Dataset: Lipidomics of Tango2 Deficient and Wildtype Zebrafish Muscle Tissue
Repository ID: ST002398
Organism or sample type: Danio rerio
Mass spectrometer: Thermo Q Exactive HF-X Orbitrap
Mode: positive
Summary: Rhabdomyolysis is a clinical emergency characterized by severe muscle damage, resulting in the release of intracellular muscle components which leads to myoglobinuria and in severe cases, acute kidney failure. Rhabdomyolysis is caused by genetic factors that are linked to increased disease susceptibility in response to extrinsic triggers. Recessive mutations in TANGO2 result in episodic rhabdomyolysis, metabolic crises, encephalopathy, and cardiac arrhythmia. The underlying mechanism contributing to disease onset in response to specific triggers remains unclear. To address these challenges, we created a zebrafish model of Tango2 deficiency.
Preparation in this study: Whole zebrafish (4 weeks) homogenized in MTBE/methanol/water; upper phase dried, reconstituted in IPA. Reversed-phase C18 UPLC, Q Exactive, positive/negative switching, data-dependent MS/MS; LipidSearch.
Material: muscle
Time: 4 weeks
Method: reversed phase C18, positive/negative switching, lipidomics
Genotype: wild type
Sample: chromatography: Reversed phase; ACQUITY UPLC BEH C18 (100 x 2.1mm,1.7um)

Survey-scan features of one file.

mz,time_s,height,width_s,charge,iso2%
969.7118,714,3.9e6,7,-,-
537.5361,714,3.7e6,38,-,-
964.7696,714,3.1e6,11,-,-
627.5334,715,3.7e7,8,1,-
908.7360,715,2.1e7,32,1,-
619.5661,715,1.9e7,8,1,-
359.2583,715,1.0e7,8,-,-
632.6347,715,8.6e6,5,-,-
801.6160,715,6.7e6,12,-,-
642.5553,715,3.8e6,12,-,-
1265.8481,715,3.5e6,5,-,-
878.6639,717,3.6e7,8,1,-
591.4967,717,2.9e7,7,1,-
633.4856,717,2.0e7,7,1,-
586.5412,717,2.0e7,7,1,-
663.4542,717,1.8e7,36,-,-
601.5404,717,1.6e7,8,1,-
621.5461,717,1.3e7,8,1,-
659.5015,717,1.1e7,9,1,-
595.5301,717,1.1e7,5,-,-
642.6036,717,8.6e6,7,1,-
644.5623,717,8.6e6,7,-,-
633.5450,717,8.1e6,11,1,-
874.6335,717,7.6e6,5,-,-
1212.0368,717,6.9e6,7,1,-
884.6743,717,5.8e6,8,-,-
265.2528,717,5.7e6,5,-,-
659.5931,717,5.4e6,11,-,-
939.8468,717,4.4e6,11,1,-
607.3918,717,4.0e6,68,-,-
1238.0510,717,3.8e6,5,-,-
624.5928,717,3.2e6,12,-,-
924.7343,717,2.8e6,9,-,-
892.6788,718,5.8e7,8,1,-
387.2897,718,5.7e7,7,1,-
994.7261,718,5.6e7,8,1,27
589.5559,718,3.2e7,7,1,-
704.5588,718,2.9e7,7,1,-
880.6788,718,2.6e7,9,1,-
392.2925,718,1.8e7,7,1,-
752.5577,718,1.4e7,7,1,-
837.6865,718,1.1e7,5,-,-
1460.1429,718,1.0e7,5,-,-
640.6246,718,8.8e6,7,1,-
649.5175,718,8.3e6,7,1,-
294.3157,718,7.9e6,7,-,-
736.5808,718,7.8e6,8,-,-
311.2582,718,6.4e6,8,-,-
932.7397,718,6.0e6,12,1,-
1426.3923,718,5.5e6,226,-,-
622.6138,718,4.8e6,8,-,-
563.5393,718,4.7e6,5,-,-
411.3471,718,3.7e6,7,-,-
611.4677,718,2.8e6,28,-,-
696.6503,719,2.6e7,8,1,12
678.6400,719,1.8e7,7,1,-
365.3053,719,1.4e7,7,-,-
858.7044,719,1.3e7,8,1,-
875.7141,719,1.1e7,28,-,-
776.6144,719,7.7e6,8,-,-
752.6394,719,7.4e6,7,-,-
628.5538,719,6.2e6,7,-,-
608.5975,719,6.2e6,7,-,-
670.5477,719,5.4e6,7,-,-
864.7144,719,4.4e6,5,-,-
355.3206,719,3.5e6,9,-,-
925.7330,719,3.0e6,14,-,-
832.6450,720,2.5e7,8,-,-
629.5510,720,2.1e7,11,1,-
826.6695,720,1.9e7,11,1,-
864.6461,720,1.9e7,8,1,-
626.6095,720,1.3e7,7,1,-
756.5911,720,1.1e7,12,1,26
801.6889,720,8.6e6,5,-,-
848.6162,720,7.6e6,8,-,-
677.5726,720,7.1e6,5,-,-
648.5636,720,4.7e6,5,-,-
567.4408,720,3.8e6,5,-,-
978.7450,720,3.6e6,5,-,-
900.7263,720,3.3e6,16,-,-
467.4098,720,2.9e6,8,-,-
1498.4114,720,2.8e6,50,-,-
866.6633,722,5.9e7,7,1,-
854.6656,722,5.8e7,8,1,-
838.6309,722,3.7e7,9,1,-
812.6159,722,2.5e7,9,-,-
833.6492,722,2.1e7,7,1,-
954.7243,722,1.3e7,8,1,-
762.6381,722,1.2e7,7,-,-
1632.2854,722,1.1e7,5,1,-
972.7338,722,9.5e6,7,1,-
1658.3059,722,8.9e6,7,1,60
823.6615,722,8.5e6,4,-,-
926.7444,722,6.6e6,13,1,-
1427.3916,722,5.0e6,170,-,-
733.5901,722,4.9e6,9,-,-
953.7453,722,3.5e6,20,-,-
649.6604,722,3.3e6,7,-,-
865.6940,722,3.2e6,9,-,-
706.5719,722,2.9e6,8,-,-
337.2736,723,3.1e7,7,1,-
1042.7244,723,2.4e7,8,1,26
930.6941,723,2.1e7,7,1,33
850.6672,723,1.9e7,7,1,-
1026.7507,723,7.7e6,8,1,-
680.6541,723,7.4e6,7,-,-
838.6914,723,7.3e6,9,-,-
1836.3870,723,6.7e6,5,-,-
591.5679,723,5.3e6,9,-,-
1058.6990,723,5.2e6,5,1,-
1685.3253,723,5.0e6,8,-,-
662.6453,723,3.2e6,8,-,-
652.6245,724,4.3e7,8,1,-
832.6878,724,4.0e7,8,1,15
1629.3257,724,2.6e7,5,1,52
1603.3134,724,1.5e7,5,1,49
1681.3587,724,1.3e7,7,1,57
1054.2981,724,1.2e7,163,-,-
1833.4201,724,9.2e6,8,1,77
947.9124,724,8.1e6,8,1,-
968.7060,724,5.6e6,17,-,-
1501.4108,724,4.2e6,184,-,-
874.6974,724,4.1e6,8,-,-
808.6669,726,4.2e7,7,-,-
775.6719,726,4.0e7,7,1,-
1626.3647,726,3.7e7,5,1,53
967.8801,726,2.9e7,9,1,23
795.6759,726,2.4e7,8,1,-
851.6371,726,1.7e7,8,1,-
928.7078,726,1.5e7,7,1,-
667.6131,726,1.3e7,78,-,-
848.6608,726,1.2e7,9,1,-
946.7164,726,1.1e7,7,1,-
669.6291,726,1.0e7,10,-,-
386.3421,726,5.7e6,13,-,-
1724.4689,726,3.6e6,125,-,-
761.6248,726,3.2e6,15,-,-
982.7496,726,2.9e6,13,-,-
1600.3502,727,2.1e7,6,1,55
782.6076,727,1.3e7,6,1,-
642.5793,727,1.1e7,6,-,-
1655.3435,727,8.2e6,9,1,52
236.2374,727,7.6e6,9,-,-
584.5771,727,7.3e6,5,-,-
882.7221,727,6.8e6,25,-,-
852.6846,727,5.5e6,10,-,-
1796.4876,727,3.1e6,133,-,-
901.7311,727,2.9e6,13,-,-
688.5878,728,2.5e7,5,1,11
327.2895,728,1.7e7,14,1,-
565.5197,728,1.6e7,14,1,-
671.5581,728,1.5e7,8,1,-
670.5784,728,1.2e7,6,-,-
693.5432,728,9.4e6,6,1,-
1068.7400,728,8.4e6,5,1,-
806.6079,728,7.5e6,5,-,-
677.5715,728,6.8e6,6,-,-
675.5328,728,6.1e6,6,-,-
218.8523,728,5.9e6,21,-,-
763.6417,728,5.2e6,5,-,-
636.6287,728,4.3e6,18,-,-
837.6196,728,3.0e6,5,-,-
1574.3332,730,2.8e7,5,1,-
620.5980,730,2.7e7,8,1,-
800.6619,730,2.1e7,6,1,-
769.6592,730,2.0e7,8,1,-
825.6237,730,1.6e7,6,1,24
718.5749,730,1.2e7,8,1,-
750.5775,730,1.1e7,6,1,-
734.6049,730,6.4e6,5,-,-
637.6263,730,6.0e6,8,-,-
334.1275,730,5.7e6,126,-,-
850.6312,730,3.3e6,6,-,-
264.2688,731,3.9e7,9,1,-
822.6435,731,3.8e7,6,1,-
593.4571,731,1.7e7,6,1,-
389.3054,731,1.6e7,6,-,-
668.5932,731,1.6e7,5,1,-
800.6167,731,1.5e7,8,1,-
863.6176,731,1.4e7,6,-,-
646.6128,731,1.3e7,12,1,-
659.5979,731,1.1e7,8,1,-
610.5916,731,9.6e6,5,-,-
841.6377,731,8.7e6,6,-,-
682.6325,731,8.7e6,6,-,-
565.4259,731,8.3e6,8,-,-
879.5933,731,6.6e6,6,-,-
905.7270,731,4.5e6,24,-,-
879.7059,731,3.8e6,18,-,-
808.7046,731,3.2e6,6,-,-
792.5921,731,2.9e6,21,-,-
1266.1333,732,2.7e7,8,1,43
664.5885,732,1.9e7,8,-,-
669.5441,732,1.5e7,12,1,-
616.5643,732,1.2e7,6,-,-
363.2896,732,9.4e6,8,-,-
594.5820,732,8.7e6,6,-,-
600.5904,732,8.2e6,5,-,-
558.5614,732,8.0e6,6,-,-
838.6989,732,7.2e6,8,-,-
